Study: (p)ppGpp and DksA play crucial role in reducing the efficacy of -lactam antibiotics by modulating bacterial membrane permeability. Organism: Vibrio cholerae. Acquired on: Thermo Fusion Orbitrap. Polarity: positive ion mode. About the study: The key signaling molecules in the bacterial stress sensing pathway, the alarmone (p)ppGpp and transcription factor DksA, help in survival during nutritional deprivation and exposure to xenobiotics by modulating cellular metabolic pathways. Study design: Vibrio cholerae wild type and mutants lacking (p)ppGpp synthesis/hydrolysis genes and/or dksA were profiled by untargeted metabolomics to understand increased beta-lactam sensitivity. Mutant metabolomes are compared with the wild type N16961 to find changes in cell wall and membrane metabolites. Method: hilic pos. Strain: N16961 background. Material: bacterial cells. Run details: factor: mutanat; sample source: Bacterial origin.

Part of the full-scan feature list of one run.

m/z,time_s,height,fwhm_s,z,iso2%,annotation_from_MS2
499.1530,52,1.4e5,5,-,-,
504.3240,54,3.8e6,7,1,5,
545.3505,54,1.3e6,7,1,6,
492.3240,54,1.1e6,7,1,4,
603.4035,54,5.6e5,7,1,-,
525.2531,54,5.0e5,7,1,-,
532.3550,54,4.9e5,7,1,-,
475.2973,54,3.5e5,7,1,-,
417.1263,54,2.6e5,7,-,-,
487.2973,54,2.5e5,7,-,-,
343.0743,54,2.4e5,7,-,-,
403.1107,54,2.0e5,7,-,-,
520.3552,54,1.2e5,7,-,-,
513.2532,54,1.2e5,7,-,-,
704.5226,54,8.7e4,7,1,-,C38H75NO8P+
460.2940,56,2.2e5,7,1,-,
336.3109,56,2.0e5,9,1,-,
416.2678,56,1.8e5,7,-,-,
678.5072,56,1.4e5,7,1,-,C36H73NO8P+
380.3371,56,1.2e5,7,1,-,
481.2234,56,9.1e4,7,-,-,
424.3634,56,8.6e4,7,-,-,
676.4914,56,8.6e4,7,1,-,
764.5437,58,4.6e6,9,1,10,PG 34:2; C40H75O10P [M+NH4]+
575.5037,58,1.2e6,9,1,-,
721.5016,58,1.0e6,9,1,-,C38H73O10P [M+H]+
759.4569,58,9.0e5,9,1,-,
785.4729,58,5.5e5,9,1,-,
747.5168,58,3.6e5,7,-,-,C40H76O10P+
757.4416,58,3.0e5,9,-,-,
792.5748,58,2.0e5,7,1,-,PG 36:2; C42H79O10P [M+NH4]+
779.5552,58,1.2e5,9,1,-,
577.5194,58,9.9e4,9,1,-,
738.5282,59,1.0e7,9,1,11,PG 32:1; C38H73O10P [M+NH4]+
736.5128,59,3.7e6,9,1,-,PG 32:2; C38H71O10P [M+NH4]+
549.4882,59,3.5e6,9,1,8,C35H65O4+
547.4722,59,1.1e6,7,1,-,
711.4959,59,1.1e6,7,-,-,
710.4966,59,1.0e6,7,-,-,PG 30:1; C36H69O10P [M+NH4]+
712.5121,59,5.2e5,7,1,-,
521.4565,59,3.9e5,7,1,-,C33H61O4+
719.4857,59,3.3e5,9,1,-,
523.4724,59,2.6e5,7,1,-,
684.4815,59,1.2e5,9,-,-,
731.4266,59,9.4e4,9,-,-,
670.4685,61,6.2e6,7,1,11,C40H64NO7+
698.4998,61,1.6e6,7,1,-,C42H68NO7+
547.4588,61,1.3e6,5,-,-,C32H59N4O3+
691.3970,61,1.0e6,7,1,-,
531.2734,61,3.2e5,5,1,-,
332.2791,61,3.1e5,7,-,-,C18H34O4 [M+NH4]+
642.4359,61,2.9e5,7,-,-,C38H60NO7+
653.4407,61,2.3e5,7,-,-,
719.4280,61,2.0e5,7,-,-,
502.3168,63,1.7e6,5,-,-,C29H44NO6+
315.2528,63,1.5e6,7,1,-,Dibutyl sebacate; C18H34O4 [M+H]+
308.2951,63,1.1e5,7,-,-,
434.3118,64,1.3e6,11,1,3,C23H40N5O3+
398.2416,64,6.3e5,7,1,-,
421.3171,64,3.7e5,7,1,-,
427.2470,64,1.4e5,5,-,-,
267.1718,64,1.3e5,12,-,-,
449.3495,64,1.0e5,9,-,-,
408.3679,64,9.0e4,9,-,-,
512.5026,64,8.6e4,9,-,-,
393.2861,66,5.2e7,7,1,2,
376.2596,66,9.8e6,7,1,2,C21H34N3O3+
414.2155,66,5.7e6,7,-,-,
768.5377,66,3.1e6,7,1,13,
789.4668,66,1.9e6,7,1,11,
437.1932,66,7.6e5,11,-,-,
751.5112,66,4.4e5,7,1,10,
773.4940,66,1.9e5,7,-,-,
432.3443,66,1.6e5,7,1,-,
482.4045,66,1.6e5,5,-,-,
526.4314,66,1.4e5,7,-,-,
496.4200,66,1.3e5,10,-,-,
540.4465,66,1.3e5,10,-,-,
452.3940,66,1.3e5,10,-,-,
468.3902,66,1.0e5,11,-,-,
584.4729,66,1.0e5,7,-,-,
331.2842,66,1.0e5,5,-,-,
424.3643,66,9.1e4,9,-,-,
432.2381,68,1.4e8,7,1,4,
415.2118,68,8.6e7,7,1,4,
846.4419,68,2.2e7,7,1,16,
453.1674,68,1.8e7,12,1,6,
867.3708,68,4.6e6,9,1,16,
119.0856,68,3.0e6,7,1,-,
281.1384,68,2.4e6,7,1,-,C15H21O5+
295.1177,68,1.3e6,7,1,-,C15H19O6+
397.2009,68,1.1e6,7,1,-,C24H29O5+
135.0805,68,8.7e5,7,1,-,C9H11O+
828.4195,68,8.1e5,7,1,14,
344.3160,68,3.6e5,7,1,-,
851.3979,68,1.8e5,7,1,-,
107.0856,68,1.5e5,9,-,-,
105.8984,68,1.2e5,7,-,-,
277.1072,68,1.2e5,7,-,-,
516.2952,68,1.2e5,7,-,-,
570.4574,68,1.1e5,7,-,-,
300.2897,68,1.0e5,9,-,-,
512.4150,68,1.0e5,7,-,-,
279.1227,68,1.0e5,7,-,-,
614.4835,68,9.7e4,7,-,-,
133.0647,68,9.4e4,7,-,-,
127.0390,68,9.3e4,7,-,-,
118.0652,68,8.9e4,7,-,-,
272.2583,70,3.8e5,7,1,-,C16H34NO2+
434.6350,70,2.2e5,9,-,-,
429.8582,70,2.2e5,9,-,-,
488.3007,70,1.8e5,9,1,-,
422.3479,70,1.7e5,7,-,-,
316.2847,70,1.3e5,7,-,-,
412.9709,70,1.3e5,9,-,-,
472.3626,70,1.3e5,5,-,-,
417.4678,70,1.3e5,9,-,-,
387.3108,70,1.0e5,7,-,-,
637.4677,70,1.0e5,5,2,-,
681.4941,70,8.9e4,7,2,-,
615.4545,70,8.8e4,5,-,-,
659.4812,70,8.3e4,7,2,-,
473.2646,72,5.5e6,12,1,4,
460.2692,72,1.6e6,12,1,5,C26H38NO6+
493.2923,72,3.7e5,9,1,-,
311.2581,72,3.5e5,9,1,-,C19H35O3+
506.2746,72,1.7e5,7,-,-,
238.0993,72,1.7e5,7,-,-,
339.2894,72,1.2e5,7,-,-,
448.2330,72,1.2e5,7,-,-,
244.2271,72,1.1e5,7,-,-,
485.2873,73,1.0e6,9,1,2,C22H46O9P+
467.2768,73,8.8e5,7,1,-,
511.3028,73,3.9e5,7,1,-,
483.2716,73,3.7e5,9,1,-,C22H43O9P [M+H]+
449.2663,73,3.3e5,7,-,-,
523.2432,73,2.6e5,9,-,-,
465.2612,73,2.5e5,7,1,-,
313.2737,73,2.1e5,7,1,-,
549.2586,73,1.2e5,7,-,-,
521.2276,73,1.1e5,7,-,-,
447.2506,73,9.0e4,7,1,-,
501.3532,75,1.3e5,7,-,-,
251.1853,75,1.1e5,354,-,-,
316.2119,77,6.4e5,7,-,-,C16H30NO5+
112.8958,77,1.6e5,7,-,-,
529.3844,77,1.0e5,7,-,-,
716.5224,79,2.0e6,5,1,-,PE 34:2; C39H74NO8P [M+H]+
728.4631,79,2.1e5,5,1,-,
754.4782,79,1.5e5,5,-,-,
688.4913,80,4.8e6,7,1,-,
290.2691,80,4.0e6,5,1,-,C16H36NO3+
690.5071,80,3.0e6,7,1,9,
662.4756,80,1.7e6,7,1,-,
485.3585,80,1.0e6,9,1,-,C26H49N2O6+
243.1830,80,9.3e5,9,2,-,
660.4598,80,5.0e5,5,1,-,PE 30:2; C35H66NO8P [M+H]+
344.3160,80,3.4e5,9,1,-,
726.4468,80,3.2e5,7,-,-,
634.4441,80,2.4e5,5,1,-,
351.2490,80,2.0e5,5,-,-,
704.4864,80,2.0e5,5,-,-,
664.4918,80,1.0e5,7,1,-,
758.4968,80,8.9e4,11,-,-,
274.2742,82,5.4e7,7,1,1,
302.3055,82,2.5e7,7,1,92,
454.2931,82,2.2e7,7,1,3,LPE 16:0; C21H44NO7P [M+H]+
452.2774,82,1.3e7,5,1,-,LPE 16:1; C21H42NO7P [M+H]+
480.3087,82,1.2e7,5,1,4,LPE 18:1; C23H46NO7P [M+H]+
330.3368,82,8.5e6,7,1,76,C20H44NO2+
318.3004,82,8.2e6,7,1,1,
346.3316,82,3.4e6,7,1,-,C20H44NO3+
374.3629,82,2.7e6,9,1,-,
426.2615,82,2.0e6,5,1,-,
356.3523,82,1.9e6,7,1,3,
337.1048,82,1.8e6,5,1,8,
492.2486,82,9.1e5,7,1,6,
299.1490,82,8.1e5,5,1,-,C15H23O6+
490.2331,82,5.7e5,7,1,6,
343.2956,82,4.5e5,5,-,-,Lauramidopropyl betaine; C19H38N2O3 [M+H]+
358.3680,82,4.4e5,5,1,-,
905.5630,82,4.0e5,5,-,-,
286.3104,82,3.8e5,5,1,-,
400.3787,82,3.5e5,5,1,-,
494.3241,82,3.5e5,5,1,-,
482.3243,82,3.3e5,5,1,-,
933.5944,82,3.3e5,5,-,-,
364.2611,82,3.2e5,5,-,-,
304.2484,82,3.0e5,7,1,-,
165.0758,82,3.0e5,5,-,-,
316.1756,82,2.9e5,11,1,-,
288.2897,82,2.7e5,7,-,-,
402.3943,82,2.3e5,5,-,-,
335.2540,82,2.2e5,5,-,-,
436.2823,82,2.1e5,5,1,-,
256.2999,82,2.1e5,5,-,-,
316.3210,82,2.0e5,7,1,-,
311.2581,82,2.0e5,7,-,-,
362.3266,82,2.0e5,7,-,-,
521.3353,82,1.8e5,7,-,-,
371.3269,82,1.8e5,5,-,-,
326.3781,82,1.7e5,5,-,-,
424.2459,82,1.7e5,5,-,-,
306.2640,82,1.7e5,7,1,-,
372.3472,82,1.5e5,7,-,-,
628.3826,82,1.3e5,7,2,-,
313.2737,82,1.3e5,7,-,-,
314.3417,82,1.2e5,5,-,-,
672.4091,82,1.2e5,7,2,-,
706.5025,82,1.2e5,7,1,-,
354.3367,82,1.1e5,5,-,-,
135.0805,82,1.1e5,7,-,-,
694.4223,82,1.1e5,5,2,-,
678.4708,82,1.1e5,7,1,27,
502.2906,82,9.6e4,7,-,-,
716.4351,82,9.2e4,5,-,-,
390.3578,82,9.0e4,7,-,-,
388.2541,82,8.7e4,7,-,-,
464.2173,82,8.6e4,7,-,-,
432.2803,82,8.6e4,7,-,-,
476.3067,82,8.3e4,7,-,-,
246.2429,84,3.7e6,7,1,1,C14H32NO2+
518.2644,84,5.2e5,7,1,4,C23H46KNO7P+
258.2792,84,5.1e5,7,1,-,
288.2534,84,1.6e5,14,1,-,
356.2562,84,1.6e5,7,-,-,
476.2747,84,1.5e5,7,1,-,
244.2635,84,1.4e5,7,-,-,
530.2047,84,1.3e5,9,1,-,
584.3564,84,1.1e5,7,2,-,
562.3432,84,8.3e4,7,2,-,
230.2479,86,6.2e5,9,1,-,
340.2595,87,9.1e4,20,1,-,
298.0969,91,2.3e5,21,1,5,5'-methylthioadenosine; C11H15N5O3S [M+H]+
245.1860,91,1.1e5,14,1,-,
164.0931,91,1.1e5,12,1,-,C7H10N5+
296.1355,93,1.4e6,21,1,1,
136.9402,93,1.9e5,30,1,16,
114.8928,93,1.1e5,21,-,-,
112.8959,98,3.4e5,21,-,-,
330.3368,102,1.2e6,11,1,-,C20H44NO2+
79.0214,103,7.2e5,16,1,5,
346.3316,103,2.9e5,11,-,-,
775.8550,103,8.3e4,9,-,-,
302.3055,105,4.1e6,11,1,2,
754.9257,105,1.0e5,9,-,-,
192.1594,105,9.0e4,21,1,-,Triisopropanolamine; C9H21NO3 [M+H]+
318.3004,107,1.0e6,11,1,-,
274.2742,109,1.3e7,12,-,-,
276.2811,109,1.5e5,12,-,-,
311.0986,111,2.5e5,23,1,-,C12H15N4O6+
731.9991,119,2.7e5,41,-,-,
262.2377,119,1.2e5,25,1,-,
218.2116,123,1.5e6,21,1,1,
480.3086,123,6.1e5,12,1,4,LPE 18:1; C23H46NO7P [M+H]+
452.2773,125,5.4e5,18,1,-,LPE 16:1; C21H42NO7P [M+H]+
454.2930,126,1.2e6,12,1,3,LPE 16:0; C21H44NO7P [M+H]+
393.2861,126,4.5e5,11,1,2,
416.2150,126,2.2e5,11,1,-,
376.2595,126,9.0e4,11,1,-,
426.2616,128,9.3e4,21,1,-,
733.9962,130,3.2e5,41,-,-,
737.9904,130,1.6e5,39,1,-,
730.0021,130,1.4e5,41,-,-,
721.0549,132,2.5e5,27,1,24,
707.0759,134,4.1e5,27,1,-,
716.0606,134,2.2e5,25,-,-,
551.0618,134,2.1e5,23,-,-,
444.0568,134,1.5e5,25,1,-,
873.0750,134,1.3e5,23,-,-,
874.0736,134,1.3e5,23,1,70,
289.0411,134,9.2e4,27,-,-,
660.0636,134,8.8e4,27,1,74,
713.0673,135,4.0e6,27,1,80,
711.0703,135,3.4e6,27,1,-,
717.0612,135,1.9e6,25,1,41,
709.0732,135,1.7e6,27,1,-,
338.0503,135,5.2e5,25,-,-,
285.0471,135,4.9e5,25,-,-,
340.0474,135,4.1e5,25,-,-,
552.0603,135,3.3e5,23,-,-,
287.0441,135,3.2e5,27,-,-,
283.0500,135,3.1e5,25,-,-,
553.0588,135,2.9e5,23,-,-,
554.0573,135,2.9e5,25,1,37,
336.0532,135,2.5e5,27,-,-,
177.0435,135,2.3e5,25,-,-,
179.0406,135,2.1e5,27,-,-,
446.0538,135,1.9e5,25,1,54,
499.0570,135,1.9e5,25,1,69,
342.0444,135,1.7e5,25,-,-,
391.0535,135,1.7e5,25,-,-,
393.0506,135,1.6e5,25,-,-,
497.0600,135,1.3e5,25,1,-,
550.0633,135,1.3e5,25,-,-,
872.0765,135,1.3e5,23,-,-,
605.0636,135,1.1e5,25,1,102,
395.0477,135,8.3e4,25,-,-,
332.3313,137,7.5e5,11,1,3,C23H42N [M]+
735.9933,139,2.7e5,41,-,-,
231.1704,142,4.2e5,9,1,-,C11H23N2O3+
754.9257,142,1.2e5,7,-,-,
756.9229,142,9.2e4,7,-,-,
752.9287,142,8.9e4,7,-,-,
304.3001,144,6.8e6,9,1,2,C21H38N [M]+
252.1091,144,9.9e4,11,1,-,C10H14N5O3+
124.0394,146,6.7e6,7,1,-,
290.2690,146,2.1e5,12,1,-,C16H36NO3+
302.2075,146,8.4e4,12,1,-,
136.0619,148,4.2e5,16,1,-,C5H6N5+
473.2647,149,1.5e5,23,1,-,
272.1003,151,1.2e5,9,1,-,
137.0459,153,1.2e7,19,1,-,
273.0843,153,3.8e5,16,1,-,C10H9N8O2+
159.0278,153,3.1e5,19,1,-,
212.9576,153,1.7e5,16,1,15,
182.1037,153,1.1e5,19,1,-,
195.0989,153,9.4e4,19,1,-,
175.0018,155,3.9e6,19,1,8,
138.0429,155,1.7e5,16,-,-,
453.1675,156,1.3e5,23,1,7,
311.0402,158,2.2e5,18,-,-,C10H8KN8O2+
364.0654,158,2.1e5,26,-,-,
256.2999,160,1.5e5,9,1,-,C17H38N+
302.3054,160,1.5e5,11,1,-,C18H40NO2+
356.9653,160,1.2e5,19,1,-,
286.3105,160,1.1e5,11,1,-,C18H40NO+
404.1427,160,1.0e5,18,-,-,
326.1096,162,4.8e5,28,1,1,
332.2181,165,8.8e4,12,1,-,C15H30N3O5+
217.1547,167,9.5e4,9,-,-,
268.1042,169,3.3e6,19,1,1,
291.0491,169,4.3e5,19,1,8,
288.1918,171,1.2e5,9,1,-,C13H26N3O4+
189.0733,171,8.8e4,9,-,-,
258.2793,174,1.7e6,11,1,1,
276.1079,176,7.5e6,9,1,1,C11H18NO7+
314.0638,176,7.0e6,9,1,7,
589.1643,176,2.1e6,7,1,5,
573.1903,176,1.2e6,7,1,5,C22H34N2NaO14+
334.1610,176,9.4e5,9,1,-,
298.0898,176,7.3e5,9,1,-,C11H17NNaO7+
321.1657,176,7.2e5,9,1,-,C13H25N2O7+
551.2082,176,4.5e5,7,1,-,C22H35N2O14+
352.0195,176,4.0e5,9,1,16,
186.0761,176,2.3e5,9,1,-,C8H12NO4+
533.3796,176,2.1e5,7,1,-,
138.0550,176,1.5e5,9,-,-,C7H8NO2+
336.0456,176,1.3e5,9,1,8,
425.9521,176,1.2e5,9,1,50,
274.2741,178,2.0e5,11,1,-,C16H36NO2+
302.1964,185,9.7e6,7,1,1,
233.1496,185,3.7e5,7,1,-,
220.1180,185,2.4e5,7,-,-,pantothenic acid; C9H17NO5 [M+H]+
258.1700,185,2.0e5,11,1,-,C13H24NO4+
290.1710,188,1.5e5,7,-,-,C12H24N3O5+
345.2134,188,9.6e4,7,-,-,C15H29N4O5+
230.2479,190,9.1e6,7,1,-,
139.0503,190,1.7e6,7,1,-,Urocanic acid; C6H6N2O2 [M+H]+
112.0507,190,1.2e6,18,1,-,
223.0939,190,5.6e5,16,1,-,
341.2911,190,2.2e5,7,-,-,C18H37N4O2+
219.1339,190,2.0e5,7,-,-,
203.1390,190,1.1e5,7,-,-,C9H19N2O3+
200.2373,190,8.7e4,7,-,-,
402.2123,190,8.3e4,7,-,-,
150.0065,192,1.5e5,18,1,-,
344.2122,192,9.4e4,7,-,-,
202.2167,194,8.5e5,7,-,-,
288.2534,194,5.0e5,5,-,-,C16H34NO3+
244.2271,194,2.2e5,5,-,-,
186.2216,194,1.1e5,9,-,-,
130.1591,194,9.9e4,7,-,-,
112.8959,195,3.5e5,62,-,-,
174.1853,195,3.0e5,5,-,-,
221.1698,195,2.5e5,9,2,-,
74.0966,195,1.4e5,205,-,-,
441.3324,195,1.3e5,9,1,-,
114.8928,195,1.2e5,27,-,-,
171.1492,199,9.1e4,26,1,-,C9H19N2O+
380.9765,204,1.5e5,28,1,41,
314.1459,206,1.2e5,23,-,-,
307.0441,208,7.2e6,25,1,7,
575.1247,208,1.1e6,21,1,6,
285.0829,208,1.6e5,21,1,-,C10H13N4O6+
917.1381,208,9.0e4,19,-,-,
202.1802,209,1.9e7,10,1,1,4-Hydroxy-1-(2-hydroxyethyl)-2;2;6;6-tetramethylpiperidine; C11H23NO2 [M+H]+
439.3297,209,1.7e5,7,1,36,
138.0429,209,1.2e5,23,-,-,
649.0572,209,1.2e5,23,1,43,
344.9998,209,1.1e5,26,1,18,
613.0805,209,1.1e5,23,1,16,
269.0882,211,5.4e6,23,1,1,
246.2427,211,1.0e5,12,1,-,C14H32NO2+
537.1689,213,1.6e6,21,1,4,C20H25N8O10+
267.0724,213,2.8e5,23,1,-,C10H11N4O5+
559.1507,213,1.7e5,21,1,7,C20H24N8NaO10+
270.0855,213,8.5e4,21,1,-,
137.0459,215,8.5e6,23,1,-,
327.1412,216,6.1e5,25,1,-,
